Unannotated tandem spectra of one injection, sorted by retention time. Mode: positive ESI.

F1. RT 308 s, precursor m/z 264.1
[150.9, 10],[152.1, 100],[192.0, 4],[192.8, 6],[225.6, 5],
[235.1, 4],[244.9, 5],[246.9, 38],[264.1, 17]

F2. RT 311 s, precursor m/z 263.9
[137.0, 4],[151.2, 6],[152.1, 100],[208.6, 5],[234.8, 4],
[245.0, 6],[246.9, 14],[264.1, 28]

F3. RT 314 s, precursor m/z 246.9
[84.9, 12],[106.9, 100],[140.7, 14],[146.8, 11],[204.9, 11],
[213.0, 14],[213.8, 12],[218.8, 17],[235.5, 12],[236.4, 18]

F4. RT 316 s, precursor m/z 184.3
[98.9, 36],[113.5, 22],[114.1, 100],[141.0, 44],[149.0, 40],
[166.1, 96],[167.0, 72],[172.1, 31],[180.7, 36],[184.7, 23]

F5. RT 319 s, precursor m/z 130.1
[57.0, 30],[59.1, 11],[74.1, 100],[84.2, 11],[88.0, 9],
[100.1, 20],[112.2, 12],[112.9, 19],[120.7, 4]

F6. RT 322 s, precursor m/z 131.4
[57.0, 9],[74.0, 100],[75.0, 18],[84.9, 30],[86.1, 18],
[87.1, 9],[113.1, 43],[114.1, 67],[115.0, 16],[129.0, 25]

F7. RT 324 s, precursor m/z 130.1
[40.8, 10],[56.6, 9],[74.0, 100],[84.8, 11],[85.5, 4],
[99.9, 6],[111.9, 4],[126.3, 28],[127.4, 3]

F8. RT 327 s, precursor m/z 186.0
[71.0, 6],[96.9, 4],[99.0, 11],[115.3, 5],[116.1, 100],
[140.9, 7],[168.3, 6],[169.0, 23],[174.2, 5],[181.4, 4]

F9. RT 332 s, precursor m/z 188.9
[124.7, 7],[134.8, 100],[146.0, 7],[151.3, 8],[152.7, 32],
[157.8, 14],[170.9, 23],[175.8, 19],[182.8, 10],[188.9, 9]

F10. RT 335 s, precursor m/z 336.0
[151.1, 3],[184.7, 4],[195.0, 26],[196.1, 6],[228.3, 3],
[276.1, 5],[290.2, 6],[291.0, 100],[318.8, 19],[327.1, 6]

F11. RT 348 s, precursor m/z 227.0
[157.1, 48],[171.1, 13],[172.2, 16],[193.8, 15],[198.5, 44],
[202.7, 25],[208.3, 31],[209.1, 100],[217.7, 12],[227.2, 16]

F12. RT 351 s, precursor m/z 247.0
[88.9, 15],[106.3, 19],[106.9, 100],[140.6, 22],[174.7, 13],
[210.4, 9],[218.7, 14],[227.8, 13],[228.8, 17],[230.2, 17]
